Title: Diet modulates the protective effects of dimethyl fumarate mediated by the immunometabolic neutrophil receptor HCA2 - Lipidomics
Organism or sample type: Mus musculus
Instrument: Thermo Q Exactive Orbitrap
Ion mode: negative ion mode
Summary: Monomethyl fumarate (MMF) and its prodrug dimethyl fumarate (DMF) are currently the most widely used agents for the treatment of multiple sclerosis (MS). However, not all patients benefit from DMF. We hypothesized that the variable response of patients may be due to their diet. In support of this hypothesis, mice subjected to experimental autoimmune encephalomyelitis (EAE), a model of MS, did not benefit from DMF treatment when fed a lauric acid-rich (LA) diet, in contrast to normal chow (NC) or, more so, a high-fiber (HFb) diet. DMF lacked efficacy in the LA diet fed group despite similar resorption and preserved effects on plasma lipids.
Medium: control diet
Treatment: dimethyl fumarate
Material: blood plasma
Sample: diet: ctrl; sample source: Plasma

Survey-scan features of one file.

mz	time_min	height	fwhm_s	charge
842.5563	5.07	9.8e4	11	-
917.2588	5.07	9.5e4	11	-
754.2442	5.07	9.3e4	11	-
797.2119	5.07	5.8e4	11	-
621.4380	5.07	5.1e4	14	-
551.3596	5.12	3.9e5	9	1
573.3417	5.12	1.9e5	7	-
778.5311	5.12	1.8e5	9	1
459.3279	5.12	6.3e4	24	-
753.5196	5.15	1.2e5	7	-
577.3751	5.15	1.2e5	11	1
440.0812	5.17	4.7e4	51	-
862.6075	5.19	3.0e5	10	1
884.5898	5.19	5.1e4	8	-
911.5706	5.19	4.3e4	8	1
978.5973	5.22	3.8e5	8	1
937.5845	5.22	1.0e5	8	1
550.3527	5.22	8.7e4	8	-
1005.6337	5.22	7.0e4	10	1
641.4471	5.22	4.1e4	10	-
1075.5837	5.25	7.6e4	7	1
1029.5954	5.25	7.4e4	8	1
722.5055	5.25	7.0e4	7	-
508.3574	5.25	6.0e4	12	1
573.4538	5.28	4.6e4	17	1
467.3210	5.30	4.9e5	7	1
591.3915	5.30	6.6e4	8	1
1023.2216	5.30	4.9e4	7	1
535.3087	5.30	4.9e4	8	-
547.3088	5.33	3.8e5	10	1
564.2991	5.33	1.5e5	8	1
615.2965	5.33	1.4e5	8	1
683.2841	5.33	1.2e5	8	1
751.2718	5.33	1.2e5	10	1
537.2799	5.33	1.0e5	7	1
819.2597	5.33	8.8e4	7	1
610.4109	5.33	8.6e4	10	1
550.3891	5.33	8.2e4	15	1
887.2473	5.33	7.5e4	8	-
591.3350	5.33	6.4e4	8	1
548.4099	5.33	6.4e4	10	1
955.2348	5.33	6.2e4	8	1
472.3476	5.33	4.3e4	8	-
492.3473	5.36	2.2e5	10	1
608.4317	5.36	6.3e4	10	1
518.3626	5.36	4.1e4	7	-
522.3944	5.39	2.0e5	12	1
582.4160	5.39	1.6e5	12	1
422.3078	5.39	1.2e5	8	1
552.3687	5.39	7.8e4	10	1
446.3321	5.39	4.2e4	6	-
509.3315	5.41	6.7e4	9	1
605.4084	5.41	4.8e4	10	1
494.3635	5.49	2.5e5	10	1
864.6258	5.49	1.1e5	10	1
463.3235	5.49	5.4e4	8	1
480.3110	5.49	5.1e4	8	-
427.3231	5.57	8.9e4	10	1
930.5265	5.66	3.8e4	8	-
605.4072	5.68	5.8e5	10	1
851.6298	5.68	1.7e5	10	1
923.5075	5.68	1.6e5	15	1
578.3146	5.68	8.8e4	9	-
765.2875	5.68	6.2e4	9	-
762.5361	5.71	4.7e5	13	1
556.3804	5.71	2.6e5	9	1
561.3240	5.71	2.2e5	9	1
818.5586	5.71	1.6e5	23	1
673.3947	5.71	1.5e5	10	1
897.6361	5.71	1.0e5	10	-
588.4316	5.71	9.9e4	13	-
809.3693	5.71	7.0e4	9	-
940.4833	5.73	4.4e5	10	1
872.4961	5.73	4.1e5	10	1
1008.4711	5.73	3.6e5	10	1
1144.4459	5.73	2.0e5	7	-
821.4968	5.73	1.8e5	10	-
459.3278	5.73	7.8e4	25	-
842.5584	5.73	7.0e4	26	-
848.5351	5.73	5.6e4	11	-
844.5734	5.73	4.6e4	39	-
1365.9787	5.73	4.1e4	22	-
1076.4567	5.78	1.8e5	10	1
621.4018	5.78	8.6e4	7	-
998.4450	5.78	8.6e4	13	-
670.9028	5.78	6.4e4	111	-
576.4313	5.78	5.7e4	12	-
887.8974	5.78	4.4e4	14	-
496.9498	5.78	4.0e4	17	-
588.8987	5.80	3.4e5	13	-
315.0418	5.80	3.1e5	13	1
520.9109	5.80	2.9e5	13	-
361.1639	5.80	2.4e5	13	1
351.2523	5.80	2.1e5	9	-
344.9986	5.80	1.8e5	13	-
441.0887	5.80	1.7e5	12	-
339.2002	5.80	1.5e5	12	-
794.4810	5.80	1.4e5	13	1
311.1690	5.80	1.3e5	12	-
602.9148	5.80	1.2e5	18	-
368.2422	5.80	1.2e5	7	-
1065.4324	5.80	1.1e5	7	1
930.4573	5.80	1.1e5	11	-
300.0053	5.80	1.1e5	13	-
615.9456	5.80	1.1e5	15	-
793.4820	5.80	1.0e5	7	-
759.1780	5.80	9.9e4	7	-
546.4207	5.80	9.7e4	8	-
905.5213	5.80	9.0e4	11	-
534.9268	5.80	9.0e4	15	-
683.9336	5.80	8.5e4	17	-
413.2228	5.80	7.8e4	7	-
344.0051	5.80	6.7e4	11	-
895.1535	5.80	6.5e4	9	-
487.2272	5.80	6.0e4	9	-
862.4694	5.80	5.3e4	11	-
1465.9632	5.80	4.8e4	18	-
589.4338	5.80	4.5e4	13	-
384.9359	5.80	4.0e4	14	-
634.4739	5.80	4.0e4	20	-
409.3119	5.85	7.1e5	12	1
590.4474	5.85	4.6e5	11	1
293.1761	5.85	2.8e5	12	1
283.2645	5.85	2.6e5	9	1
650.4406	5.85	2.4e5	17	1
325.1846	5.85	2.3e5	12	1
590.4209	5.85	1.9e5	15	1
1342.7495	5.85	1.6e5	8	-
717.5213	5.85	1.4e5	10	-
656.8868	5.85	1.4e5	100	-
452.9235	5.85	1.1e5	15	-
827.1660	5.85	1.1e5	9	-
378.1538	5.85	9.4e4	15	-
342.0001	5.85	9.2e4	17	-
657.5010	5.85	8.5e4	11	-
578.8701	5.85	7.6e4	22	-
555.2147	5.85	7.6e4	8	-
751.9210	5.85	6.4e4	15	-
564.9373	5.85	6.3e4	27	-
510.8821	5.85	6.1e4	17	-
623.2024	5.85	5.6e4	8	-
624.4270	5.93	5.0e5	12	1
564.4053	5.93	4.0e5	13	1
865.5061	5.93	1.2e5	12	1
619.4239	5.93	1.0e5	12	1
969.6131	5.93	7.7e4	20	1
692.4154	5.93	7.7e4	15	1
972.6331	5.93	7.3e4	8	1
828.3909	5.93	4.6e4	11	-
593.4081	5.96	4.5e4	9	1
896.3780	5.96	4.5e4	9	-
964.3661	5.96	3.9e4	11	-
469.7824	5.96	3.9e4	12	-
1442.7825	5.99	5.6e4	18	1
555.4438	5.99	4.5e4	10	1
1368.7679	6.02	1.7e5	15	1
602.4482	6.04	3.0e5	13	1
786.5110	6.04	6.0e4	15	1
490.3584	6.07	5.1e4	8	1
560.4369	6.10	3.9e5	10	1
536.3895	6.10	1.0e5	13	1
655.4242	6.10	6.0e4	9	1
572.4373	6.10	3.9e4	15	-
590.4475	6.13	1.8e5	11	1
842.5582	6.15	1.2e5	14	1
866.5584	6.15	8.2e4	21	1
780.5477	6.18	1.4e5	9	1
841.5052	6.18	1.0e5	11	1
647.3793	6.23	1.6e5	9	1
605.4079	6.23	9.4e4	14	1
715.3671	6.23	8.8e4	9	1
783.3546	6.23	8.8e4	9	1
820.5726	6.23	5.8e4	15	1
851.3423	6.23	5.1e4	12	1
1265.9833	6.23	4.5e4	24	-
1009.2992	6.23	4.2e4	9	-
601.3735	6.25	4.1e5	9	1
855.5052	6.25	1.4e5	9	1
669.3612	6.25	1.2e5	9	1
805.3362	6.25	9.9e4	9	1
672.4505	6.25	9.4e4	10	1
873.3242	6.25	7.4e4	12	1
737.3487	6.25	7.1e4	9	1
705.5209	6.25	6.4e4	9	1
941.3108	6.25	5.4e4	9	-
901.5466	6.25	4.8e4	18	-
818.5567	6.28	7.4e4	21	-
896.5474	6.28	7.1e4	13	1
1004.1897	6.28	4.4e4	8	1
808.4259	6.28	4.1e4	10	-
762.5096	6.30	1.4e5	12	1
1136.7146	6.30	5.2e4	12	-
1339.7061	6.30	4.6e4	12	1
743.5369	6.30	4.1e4	14	-
750.5365	6.33	2.3e5	10	1
769.5515	6.33	5.2e4	12	1
607.4229	6.37	5.7e5	10	1
817.5047	6.37	2.2e5	12	1
1534.8497	6.37	1.9e5	12	1
597.3939	6.37	1.3e5	10	1
651.4494	6.37	7.3e4	10	1
624.4108	6.37	5.5e4	9	-
1119.7162	6.40	5.2e5	10	1
619.4227	6.40	2.3e5	10	1
1424.7538	6.40	9.3e4	8	1
724.8745	6.40	7.8e4	111	-
903.4654	6.40	7.1e4	11	2
911.4626	6.40	6.4e4	13	2
1117.7003	6.40	5.3e4	10	1
609.3939	6.40	5.2e4	10	1
646.8582	6.40	4.2e4	109	-
714.8458	6.40	3.8e4	64	-
1356.7660	6.42	3.6e5	11	1
1133.6956	6.42	1.6e5	11	1
735.5313	6.42	1.2e5	11	1
662.4652	6.42	8.5e4	8	1
782.4993	6.42	8.0e4	13	1
1234.7443	6.42	7.0e4	8	1
1155.6932	6.42	5.0e4	6	1
763.5626	6.42	4.1e4	9	1
1492.7411	6.42	4.0e4	8	1
616.4625	6.45	1.8e5	11	-
675.5090	6.45	5.8e4	11	1
854.4997	6.47	2.0e5	10	-
925.5241	6.47	8.6e4	16	1
829.4899	6.47	6.0e4	7	-
806.4964	6.47	5.3e4	15	1
738.8902	6.47	4.3e4	80	-
819.5607	6.47	4.3e4	21	-
1337.7208	6.47	4.2e4	6	1
944.4693	6.47	3.9e4	9	1
796.5153	6.47	3.9e4	13	1
738.5098	6.50	2.4e5	12	1
1388.7919	6.50	1.0e5	10	1
876.4818	6.50	5.1e4	9	1
731.5359	6.50	4.8e4	10	1
778.4150	6.50	4.6e4	10	-
846.4026	6.50	4.6e4	9	1
891.6828	6.50	4.4e4	9	1
642.4397	6.52	8.8e4	9	1
844.5709	6.52	5.5e4	10	-
1008.5223	6.52	3.9e4	16	1
872.5471	6.57	2.9e5	16	1
940.5337	6.60	4.8e4	17	1
855.5049	6.62	4.7e5	13	-
793.5044	6.62	1.5e5	11	-
638.4417	6.62	1.4e5	14	1
857.5175	6.62	1.1e5	19	1
578.4201	6.62	9.9e4	13	1
636.4627	6.62	4.3e4	12	1
761.5467	6.65	3.4e5	11	1
701.5252	6.65	1.1e5	11	1
905.5209	6.65	1.0e5	10	1
829.5345	6.65	7.6e4	11	1
474.3627	6.65	7.1e4	10	1
897.5222	6.65	5.1e4	10	1
965.5096	6.65	4.3e4	10	1
884.5366	6.65	4.3e4	29	-
1470.8126	6.67	1.6e5	10	1
520.3779	6.67	5.3e4	11	-
1538.7982	6.67	4.2e4	7	-
867.5203	6.67	4.1e4	25	-
686.4659	6.70	7.2e4	8	1
610.4462	6.70	6.3e4	15	1
1305.7546	6.74	1.9e5	11	1
1259.7485	6.74	6.9e4	11	1
550.4249	6.74	6.0e4	16	1
1373.7407	6.74	5.5e4	11	1
1441.7298	6.74	3.9e4	6	1
922.5624	6.76	2.7e5	13	1
901.5460	6.76	7.3e4	12	1
772.5148	6.76	5.5e4	24	-
1058.5368	6.76	3.9e4	10	-
831.5036	6.78	4.6e5	14	1
920.4692	6.78	6.9e4	9	1
990.5493	6.78	5.1e4	10	1
899.4927	6.78	4.9e4	14	1
845.5803	6.78	4.7e4	23	-
830.4990	6.81	3.3e5	14	-
792.8623	6.81	5.0e4	103	-
796.5265	6.81	3.8e4	8	-
769.5036	6.83	2.1e5	14	1
616.4622	6.83	2.0e5	12	1
852.4810	6.83	8.8e4	11	1
1257.4720	6.83	4.8e4	10	1
1183.6921	6.83	3.8e4	14	1
611.4089	6.87	2.3e5	9	1
665.4643	6.87	1.0e5	11	1
522.3927	6.87	7.5e4	11	-
868.5142	6.87	7.1e4	11	-
638.4261	6.87	7.0e4	8	-
790.5671	6.87	6.6e4	11	-
818.4980	6.89	2.9e5	12	1
815.6298	6.89	9.6e4	9	-
886.4860	6.89	6.6e4	12	-
846.5873	6.89	5.5e4	23	-
847.5922	6.89	5.1e4	11	-
821.5167	6.89	5.0e4	11	-
866.5170	6.89	4.7e4	20	-
888.5024	6.89	4.1e4	8	-
586.4513	6.89	4.1e4	9	-
659.5137	6.93	7.1e5	14	1
923.4953	6.93	2.7e5	12	1
787.5232	6.93	2.7e5	12	-
762.5085	6.93	1.7e5	12	1
1059.4704	6.93	1.5e5	14	1
890.5172	6.93	1.5e5	17	1
1127.4570	6.93	1.2e5	9	1
958.5058	6.93	1.1e5	14	1
1532.8340	6.93	9.0e4	11	1
1026.4944	6.93	8.9e4	14	1
1195.4441	6.93	8.4e4	10	-
1162.4669	6.93	7.9e4	8	-
1094.4799	6.93	7.8e4	9	-
1263.4301	6.93	6.1e4	12	1
934.5038	6.93	6.0e4	11	1
1331.4163	6.93	4.8e4	12	-
870.5862	6.93	4.6e4	10	-
1516.8371	6.96	3.4e5	11	1
991.4819	6.96	2.0e5	12	1
604.4616	6.96	1.8e5	12	1
1289.7577	6.96	9.7e4	8	1
1585.8231	6.96	5.1e4	8	-
960.5199	7.00	5.7e5	11	1
1028.5068	7.00	3.8e5	13	1
832.5392	7.00	3.4e5	11	1
1096.4937	7.00	3.3e5	13	1
806.4974	7.00	2.1e5	16	1
1164.4815	7.00	1.9e5	13	1
1227.7478	7.00	1.9e5	9	1
1232.4705	7.00	1.3e5	8	-
900.5261	7.00	1.3e5	11	-
868.5706	7.00	1.1e5	11	-
814.5158	7.00	9.6e4	11	-
968.5141	7.00	8.9e4	8	1
1300.4556	7.00	8.7e4	11	-
1238.7793	7.00	6.6e4	9	-
722.4981	7.00	5.4e4	11	-
316.9477	7.00	4.2e4	81	-
1506.7535	7.02	7.4e5	12	1
1191.7699	7.02	6.4e5	12	1
969.6099	7.02	5.6e5	12	1
738.5082	7.02	4.3e5	13	1
1189.7564	7.02	3.3e5	14	1
1574.7383	7.02	3.1e5	10	1
1254.7656	7.02	2.0e5	9	1
652.4563	7.02	1.8e5	14	1
592.4346	7.02	1.3e5	14	1
1238.4971	7.02	1.3e5	12	-
718.5477	7.02	9.6e4	9	-
1355.6734	7.02	8.6e4	16	1
1642.7270	7.02	8.4e4	10	-
1324.4563	7.02	6.8e4	21	-
866.5549	7.02	6.0e4	14	1
888.5314	7.02	5.2e4	10	-
916.5333	7.07	7.7e5	20	1
788.5236	7.07	6.9e5	16	1
966.5480	7.07	5.6e5	14	1
984.5199	7.07	4.5e5	20	1
1052.5075	7.07	3.8e5	17	1
1034.5357	7.07	3.5e5	14	1
1120.4948	7.07	2.4e5	22	1
838.5385	7.07	2.3e5	12	1
1102.5242	7.07	2.3e5	12	1
1131.7507	7.07	2.2e5	12	1
925.5067	7.07	1.7e5	16	1
1170.5103	7.07	1.7e5	12	1
2175.3162	7.07	1.4e5	8	-
1188.4825	7.07	1.3e5	22	1
1797.0410	7.07	7.8e4	10	-
1452.7799	7.07	7.0e4	10	-
1042.4774	7.07	6.3e4	20	-
1202.5007	7.07	5.1e4	18	-
1110.4636	7.07	4.7e4	31	-
982.5301	7.07	4.5e4	11	-
892.5716	7.07	4.4e4	22	-
749.5449	7.11	6.3e5	12	1
689.5234	7.11	2.4e5	10	1
1582.0738	7.11	1.6e5	10	1
817.5355	7.11	1.5e5	14	-
1354.7802	7.11	1.3e5	10	-
1754.0604	7.11	1.3e5	10	-
1593.0812	7.11	1.3e5	8	-
762.5412	7.11	1.2e5	14	-
1550.0995	7.11	1.1e5	10	-
1256.4696	7.11	1.0e5	23	-
895.5409	7.11	8.7e4	18	-
1821.0385	7.11	8.4e4	10	-
862.5606	7.11	7.6e4	14	-
1753.0560	7.11	7.3e4	10	-
1306.4856	7.11	7.2e4	18	-
778.5011	7.11	6.5e4	14	-
1066.5241	7.11	5.5e4	18	-
1305.6920	7.11	5.2e4	16	-
833.5098	7.11	5.1e4	12	-
1061.4768	7.11	4.9e4	18	-
1017.5003	7.16	5.6e5	16	1
1085.4868	7.16	4.4e5	18	1
1153.4743	7.16	2.8e5	16	1
1515.0903	7.16	1.8e5	10	-
